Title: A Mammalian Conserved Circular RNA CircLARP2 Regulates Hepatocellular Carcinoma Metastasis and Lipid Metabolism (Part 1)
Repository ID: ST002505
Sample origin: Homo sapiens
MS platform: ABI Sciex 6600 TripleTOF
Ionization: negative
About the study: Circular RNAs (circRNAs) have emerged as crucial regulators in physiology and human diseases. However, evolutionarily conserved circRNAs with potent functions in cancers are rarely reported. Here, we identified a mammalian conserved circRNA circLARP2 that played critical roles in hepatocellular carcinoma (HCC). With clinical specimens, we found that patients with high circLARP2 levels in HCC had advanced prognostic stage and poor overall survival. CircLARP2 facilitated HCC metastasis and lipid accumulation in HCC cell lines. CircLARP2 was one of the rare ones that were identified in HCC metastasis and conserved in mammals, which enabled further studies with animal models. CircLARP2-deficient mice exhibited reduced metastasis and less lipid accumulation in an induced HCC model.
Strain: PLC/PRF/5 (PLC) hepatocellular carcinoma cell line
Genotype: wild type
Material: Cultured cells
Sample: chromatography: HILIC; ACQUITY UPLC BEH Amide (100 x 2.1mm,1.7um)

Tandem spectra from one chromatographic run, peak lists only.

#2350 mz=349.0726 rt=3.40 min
strong (>30%): 110.0603 120.9731

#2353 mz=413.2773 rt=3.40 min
strong (>30%): 130.0869 413.2742 255.0836
medium (5-30%): 73.0385 129.0936 186.1303 203.0839 225.1571 241.0647 243.1571 312.2488 375.2052

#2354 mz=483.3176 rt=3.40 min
strong (>30%): 483.3136
medium (5-30%): 145.0627 226.2189 110.0249 127.0486 110.0176 172.1096 198.0869 208.1329 211.1133 216.0995 229.1193 255.1038 293.2663 337.2286 413.2628 421.3198 439.3091 439.3208 447.2582 465.2900 465.3173

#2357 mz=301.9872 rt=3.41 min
strong (>30%): 87.9724 92.9298

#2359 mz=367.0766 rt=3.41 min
strong (>30%): 120.9777 142.0273 176.0079 201.9958 271.0946 158.0577 209.0663 307.0561 331.0895
medium (5-30%): 42.9990 175.9912 202.0098 209.0541 220.0063 265.0418 279.0670 289.0367 305.0502 307.0388 331.0486

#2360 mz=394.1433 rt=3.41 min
strong (>30%): 229.1382 296.0882 198.1263 260.0693 376.0735
medium (5-30%): 42.0014 72.9928 80.9603 91.0538 91.0605 116.0523 130.0852 137.0727 146.8620 148.0291 158.0630 168.9954 245.0866 271.0969 280.1925 283.0717 285.0682 314.0986 314.1110 316.1614 324.1918 358.0940 394.1475

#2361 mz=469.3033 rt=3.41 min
strong (>30%): 96.0108 283.2443 88.0409 185.0639
medium (5-30%): 168.0287 98.0245 98.0301 380.2460 168.0341 223.9483 288.0724 314.0911 425.1264

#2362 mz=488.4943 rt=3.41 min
strong (>30%): 459.2233 189.0709
medium (5-30%): 116.0720 193.9789 195.9783 92.9312 142.9733 246.9821 301.9707 303.1292 325.2173 471.2126
weak (<5%): 140.9709 173.0915 242.1915 248.9868 283.2420 286.1795 299.9912 301.9854 302.1538 354.1378 373.2206 380.2378 380.2487 415.2328 415.2529 427.2266

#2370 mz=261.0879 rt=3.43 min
strong (>30%): 144.8714 74.0241 199.1799

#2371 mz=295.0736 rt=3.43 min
strong (>30%): 74.0241 97.0393 217.1002 111.0619 155.0514 180.0613 249.0866 41.9950 59.0146 85.0385 85.0476 93.0355 99.0539 100.0057 110.0514 119.0167 119.0474 144.8663 146.8620 148.0787 155.0391 160.0744 174.0505 188.0714 202.0677 205.0910

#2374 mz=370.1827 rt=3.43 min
strong (>30%): 43.0008 74.0241 89.9723 111.0545 248.0675 267.0702 292.1938

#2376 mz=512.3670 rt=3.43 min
strong (>30%): 459.2293
medium (5-30%): 189.0709 232.1321 489.2437 96.9631 298.1469 303.1487 342.1540
weak (<5%): 116.0735 140.9776 173.0878 178.0851 190.0498 202.1196 203.1177 260.1396 262.7774 286.1795 385.2161 432.2249 460.2266 469.2442 469.2838 489.2064

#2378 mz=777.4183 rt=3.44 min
strong (>30%): 777.4220
medium (5-30%): 591.3391 591.3767 678.3936 241.0121 283.2538 419.2367 437.2553 459.2444 586.5073 591.3084

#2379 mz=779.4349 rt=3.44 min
strong (>30%): 777.4141 777.3749
medium (5-30%): 777.4651

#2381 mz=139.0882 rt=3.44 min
strong (>30%): 59.0146

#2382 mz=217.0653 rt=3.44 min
strong (>30%): 74.0265
medium (5-30%): 171.0787 41.9969 139.0870
weak (<5%): 40.0192 70.0707 111.0590 127.0881 137.0760

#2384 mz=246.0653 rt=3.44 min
strong (>30%): 74.0265 58.0289 73.0145
medium (5-30%): 46.9954 71.0172 117.0505 143.0708 154.0766 204.0781 41.9960 61.0087 98.0273 99.0301 116.0478 117.0581 130.0692 142.0675 160.0958 160.1047 172.0523

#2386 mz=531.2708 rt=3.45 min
strong (>30%): 531.2653 369.2138
medium (5-30%): 141.0594 241.0078 303.1757 327.9267 353.0465 411.2083 513.2546

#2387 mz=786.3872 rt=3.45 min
strong (>30%): 699.4929
medium (5-30%): 417.2424 281.2496 419.2540 700.4706 786.3803 152.9936 435.2538 673.4655 784.0297
weak (<5%): 279.2290 283.2632 700.4966 742.4924

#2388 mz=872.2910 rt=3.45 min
strong (>30%): 786.5143 699.5115
medium (5-30%): 787.5116 281.2425 417.2252 417.2510 435.2420 606.5107 787.5589
weak (<5%): 92.9230 152.8737 266.7947 419.2453 570.3271 586.6638 604.3222 608.4952 638.4702 662.4258 697.4653 699.4371 722.4365 742.4885 786.2897 786.3290 786.3921 787.5234 787.5746

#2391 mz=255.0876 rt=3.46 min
strong (>30%): 74.0217 139.0904 198.9619 42.0005 99.9243 171.0770 183.0700 200.9469

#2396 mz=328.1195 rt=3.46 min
strong (>30%): 135.0306 267.0796 70.9486 87.9698 140.9743
medium (5-30%): 93.0315 123.9477 125.9471 142.9768 89.9657 92.9299 115.0887 193.9752 195.9784

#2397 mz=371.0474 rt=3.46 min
strong (>30%): 135.0306
medium (5-30%): 87.9685 92.0232 148.0685 203.0498 275.0421 275.0584

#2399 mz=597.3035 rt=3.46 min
strong (>30%): 597.2965 153.0024
medium (5-30%): 255.0835 437.2468 437.2791 195.9725 199.9720 280.2327 301.9807 303.9691 303.9911 355.9781

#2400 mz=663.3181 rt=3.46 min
strong (>30%): 663.3162
medium (5-30%): 597.2931 548.3096 597.3309 645.3129 437.2762 549.2740 597.2416 645.2879

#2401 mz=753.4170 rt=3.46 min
strong (>30%): 753.4258
medium (5-30%): 663.3234 597.2896 735.1712 94.9235 548.5497 581.2958 663.2655 717.3888

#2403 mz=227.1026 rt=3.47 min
strong (>30%): 92.9312 94.9276

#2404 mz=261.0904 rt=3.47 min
strong (>30%): 74.0217 151.0913 183.0757
medium (5-30%): 41.9987 46.9973 82.0679 94.0698 122.0636 97.0324 109.0455 130.0869 135.0535 136.0596 144.8647 183.1118

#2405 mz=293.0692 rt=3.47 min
strong (>30%): 135.0339
medium (5-30%): 231.0566 74.0265 149.0327 215.0782 293.0690 42.9972 79.9546 92.0205 96.9577 144.8698 147.0376 148.0240 149.1013 158.0349 186.0191 190.9809 201.0385 203.0598 203.0718 213.0408 232.0466 249.0535 275.0584

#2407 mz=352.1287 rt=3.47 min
strong (>30%): 135.0323 267.0727
medium (5-30%): 138.0583 248.0965 308.1308

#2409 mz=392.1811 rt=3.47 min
strong (>30%): 164.0726 196.1082 362.1794 149.0241 168.0616 195.9666 219.1465 242.1830 255.0812 263.1331 277.0709 318.1711 362.1553

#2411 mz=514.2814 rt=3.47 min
strong (>30%): 514.2869
medium (5-30%): 140.9794 193.9791 255.0835 142.9734 193.9869 246.9955 248.9848 300.9974 301.9904 354.9847 70.9427 87.9685 94.9194 146.8604 178.9451 195.9705 250.9731 255.1037 256.0921 264.7813 299.9890 353.9846 407.9865

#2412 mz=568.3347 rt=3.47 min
strong (>30%): 228.1334 193.9889 299.9866 514.2614 92.9258 94.9208 140.9693 150.8893 195.9784 260.7838 460.9868 470.2922 514.2900 538.2908 538.3365

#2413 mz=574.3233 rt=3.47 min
strong (>30%): 544.2995
medium (5-30%): 260.1398 268.7977 544.3421 556.3009 92.9258 130.0885 135.0323 261.1447 264.7767 266.7743 266.8018 268.7701 303.9642 324.7590 330.2108 514.2646 545.2965 568.3025 568.3461 568.3628

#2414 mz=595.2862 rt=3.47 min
strong (>30%): 595.2789 574.3042 140.9777 152.9937 193.9771 544.2995
medium (5-30%): 142.9700 260.1284 300.9682 407.9865 435.2335 544.2766 545.2998 574.3480

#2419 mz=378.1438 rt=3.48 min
strong (>30%): 180.0615 222.0725 74.0254 144.8664 155.0532 162.0307 180.0728 229.1235 334.1598

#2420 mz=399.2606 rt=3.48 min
strong (>30%): 130.0869 399.2610 143.1180 187.1054 355.2681 115.0781 171.1009 211.1439 256.1956 256.2091 355.2495 381.2553

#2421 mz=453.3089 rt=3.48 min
strong (>30%): 130.0837 355.2813 409.3160 113.0701 135.0290 208.1268 208.1410 399.2413 399.3255 402.0933

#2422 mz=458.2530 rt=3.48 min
strong (>30%): 322.0704 321.0726
medium (5-30%): 92.9299 140.9727 193.9791 323.0900 136.0301 152.8756 246.9757 321.0499 323.0647 325.0833 329.2285 332.2823 398.2649 409.3160 453.2960 453.3169

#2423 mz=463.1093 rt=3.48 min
strong (>30%): 195.9745 140.9744 193.9791 87.9737 142.9701 197.9801 322.0855
medium (5-30%): 248.9693 250.9732 301.9807 303.9814 321.0726 72.9401 74.0254 89.9658 123.9508 125.9471 144.9662 180.9431 199.9681 231.9503 246.9801 250.9798 299.9866 301.9978 305.9641 323.0773 327.0725

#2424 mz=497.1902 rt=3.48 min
strong (>30%): 193.9772 195.9725 123.9477 140.9760 142.9701 148.0446 197.9663 301.9832 407.9923
medium (5-30%): 70.9462 72.9413 125.9440 144.9747 246.9823 247.0993 248.9715 260.0673 303.9814 353.9900 354.9900 355.9756 460.9929 463.2977 463.3250

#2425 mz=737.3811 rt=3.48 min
strong (>30%): 737.3789
medium (5-30%): 193.9772 497.1828 687.5303

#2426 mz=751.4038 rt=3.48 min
strong (>30%): 751.4024
medium (5-30%): 737.4133 737.3751
weak (<5%): 241.0102 78.9588 171.1009 270.7896 543.0775 579.2785 581.3094 625.3207 692.3579 733.1534 737.3369 738.3713 749.0124

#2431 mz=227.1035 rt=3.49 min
strong (>30%): 92.9231 41.9996

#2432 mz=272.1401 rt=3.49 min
strong (>30%): 91.0566 41.9969 158.0596

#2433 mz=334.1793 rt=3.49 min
strong (>30%): 144.8698

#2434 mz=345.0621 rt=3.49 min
strong (>30%): 206.0482 72.0094 100.0114 162.0540 181.0641 192.0699 193.0643 283.1122 92.9312 94.9249 119.0490 135.0649 137.0711 144.8698 163.0393 163.0572 175.0605 181.0471 191.0625 217.0962 267.0061 295.1293 326.9836

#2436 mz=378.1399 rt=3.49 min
strong (>30%): 181.0452 163.0393 181.0679 222.0767
medium (5-30%): 144.8698 162.0272 180.0653 225.0875 235.0680 242.1786 253.0901 262.1971 269.0720 280.2069 324.1997 358.1767

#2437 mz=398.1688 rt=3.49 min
strong (>30%): 181.0508 107.0518 180.0577 217.0610 250.1324

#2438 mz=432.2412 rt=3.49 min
strong (>30%): 350.2722 80.9667 306.2739 86.0223 121.9937 263.2311 388.2560
medium (5-30%): 92.9258 149.9794 181.0433 208.0559 281.2404 293.0666 306.2886 321.0701 389.2617

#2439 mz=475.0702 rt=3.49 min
strong (>30%): 457.0703 350.2748 432.2399 145.0289 293.0666 321.0726 439.0351
medium (5-30%): 80.9642 146.0273 179.0316 181.0527 267.0176 281.2475 306.2616 310.9986 325.0934 432.2662 433.2367
